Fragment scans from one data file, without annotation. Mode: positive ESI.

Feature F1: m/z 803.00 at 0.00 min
#m/z (Th);Intensity
472.0343;100
785.0519;25
454.0237;25
258.0223;23
332.0488;22
355.0826;12
431.0294;10
444.0526;8
656.0577;6
327.1438;6
436.0458;6
688.0029;5
426.0691;5
455.0206;5
373.0217;5
569.0117;5
786.0651;4
344.1162;4
357.0977;4
240.0032;4
670.9950;3
438.0158;3
659.9188;3
337.0406;3
241.0051;3
675.0186;3
767.0513;3
674.0359;3

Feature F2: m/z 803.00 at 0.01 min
#m/z (Th);Intensity
472.0219;100
785.0627;26
258.0296;24
454.0312;24
332.0401;21
355.0484;11
431.0265;10
327.1128;7
656.0280;7
444.0603;7
436.0390;7
426.0659;6
687.9935;5
454.9933;5
786.0225;5
569.0193;5
373.0866;5
675.0262;4
344.0684;4
240.9642;4
437.9844;4
357.0995;3
240.0339;3
670.9531;3
337.0679;3
758.9640;3
638.1007;3
356.0761;3

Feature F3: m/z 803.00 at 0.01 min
#m/z (Th);Intensity
472.0802;100
454.1009;25
332.0790;22
258.0685;21
785.1810;20
355.0769;11
431.1076;10
656.1221;8
444.1365;7
436.0813;7
327.1020;7
455.0524;6
472.6929;6
426.1602;4
373.0887;4
675.1786;4
241.0180;4
344.0776;4
786.2805;3
240.1110;3
688.1068;3
356.1842;3
674.1181;3
569.1038;3
337.1185;3
357.1758;3
438.0189;3
427.0948;2

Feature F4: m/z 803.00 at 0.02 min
#m/z (Th);Intensity
472.0834;100
785.1636;23
332.0609;23
454.1113;23
258.0783;21
355.0976;12
431.1006;10
444.1382;8
436.1038;7
327.0966;7
656.1282;7
455.0870;5
688.1008;4
426.1027;4
675.0746;4
344.0861;4
373.1013;4
786.1136;4
438.0078;4
240.0552;4
660.0959;3
671.0326;3
337.0469;3
759.1555;3
356.1219;3
569.0977;3
241.0676;3
427.1697;3

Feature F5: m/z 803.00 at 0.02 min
#m/z (Th);Intensity
472.0524;100
454.0490;26
785.0586;25
258.0375;22
332.0527;20
355.0656;13
431.0472;10
444.0729;8
327.0660;8
656.0564;8
436.0419;7
688.0270;6
786.0541;5
455.0482;5
426.1029;5
437.9940;5
373.1016;4
569.0239;4
344.0668;4
675.0328;4
240.0136;4
241.0111;4
660.0817;3
670.9975;3
337.0415;3
309.0923;3
357.0999;3
759.0079;3

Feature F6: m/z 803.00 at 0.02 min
#m/z (Th);Intensity
472.0576;100
454.0748;26
785.0776;24
332.0687;24
258.0271;21
355.0830;12
431.0513;10
656.0892;8
444.0506;7
436.0660;7
327.0817;6
455.0374;6
426.1054;5
239.9991;4
373.0416;4
688.0190;4
240.9675;4
786.0424;4
675.0441;4
344.0140;3
569.0199;3
309.0563;3
674.0952;3
357.1643;3
427.0800;3
356.0988;3
337.0523;3
671.0377;3

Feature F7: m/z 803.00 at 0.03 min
#m/z (Th);Intensity
472.0918;100
454.0836;24
785.1940;23
258.0711;21
332.0853;18
355.1024;10
431.0833;10
444.1356;8
656.1172;7
327.0982;7
455.1078;5
436.0724;5
426.1391;5
786.2844;5
438.0485;4
671.1038;4
357.1469;4
373.1365;4
675.1055;4
688.1280;4
569.0816;3
241.0373;3
344.0591;3
240.0265;3
660.0692;3
337.1319;3
309.0973;2
427.1587;2

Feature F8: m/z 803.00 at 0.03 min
#m/z (Th);Intensity
472.0313;100
454.0281;26
258.0382;22
785.0784;22
332.0617;22
355.1407;12
431.0374;10
444.0981;9
656.0935;8
327.0825;8
436.1208;6
426.0699;6
786.0516;5
675.0200;5
373.0787;5
455.0479;5
688.0259;4
241.0809;4
671.0300;4
569.0413;4
240.0116;4
438.0428;4
472.6811;4
344.1038;4
357.1299;4
337.0782;3
356.0804;3
674.0495;3

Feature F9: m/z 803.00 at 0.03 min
#m/z (Th);Intensity
472.0902;100
454.0975;23
785.1592;21
332.0913;21
258.0532;21
431.0793;10
355.1010;10
444.1029;8
436.1154;6
656.1213;6
327.0966;6
455.0934;5
426.1307;4
786.1461;4
373.1049;4
241.0587;4
240.0309;4
357.1445;3
675.1115;3
344.1090;3
688.0907;3
309.1073;3
671.0719;3
438.0368;3
638.0954;3
674.1499;3
356.1064;3
337.1756;3

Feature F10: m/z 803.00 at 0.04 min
#m/z (Th);Intensity
472.0562;100
258.0515;24
785.0784;24
454.0733;24
332.0498;20
355.0648;12
431.0227;11
656.0533;8
436.0652;8
444.0616;7
455.1223;6
327.0646;6
786.0812;6
426.0822;5
357.1006;4
373.0726;4
569.0789;4
241.0065;4
688.0838;4
240.1128;4
671.0735;3
660.0223;3
638.0613;3
437.9661;3
344.0563;3
337.1063;3
759.0355;3
356.1375;3

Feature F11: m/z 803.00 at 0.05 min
#m/z (Th);Intensity
472.0652;100
454.0529;27
258.0220;26
785.0479;23
332.0293;20
355.0895;13
431.0294;11
444.0607;10
656.0854;9
327.0709;6
786.0458;5
688.0685;5
436.0501;5
344.1118;5
373.0962;5
426.0848;5
671.0096;5
455.0282;5
638.1120;4
675.0686;4
569.0295;4
660.0485;4
240.9588;4
438.0334;4
337.0686;4
240.0760;3
357.0988;3
309.1631;3

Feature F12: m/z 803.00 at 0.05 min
#m/z (Th);Intensity
472.0018;100
258.0129;26
785.0310;24
454.0431;23
332.0238;22
355.0497;11
431.0726;11
444.0779;9
656.0616;9
327.0827;8
786.0088;6
455.0217;6
436.0435;6
426.0643;5
344.0362;5
688.0333;4
373.0431;4
670.9953;4
437.9705;4
241.0416;4
675.0851;4
356.0863;4
337.0771;3
674.0727;3
660.0574;3
240.0125;3
569.0756;3
767.0476;3

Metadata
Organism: Xenorhabdus nematophila
Mass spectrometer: LTQ Velos
Study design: Siderophores (desferrioxamines) were collected from Xenorhabdus nematophila and analysed by LC-MS/MS for molecular networking. The runs appear to be HPLC fractions of culture extracts, with no defined treatment groups.
Run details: method: LTQ Velos LC-MS/MS
Dataset: desferrioxamine Xenorhabdus
Keywords: Xenorhabdus, Siderorophore, Desferrioxamine
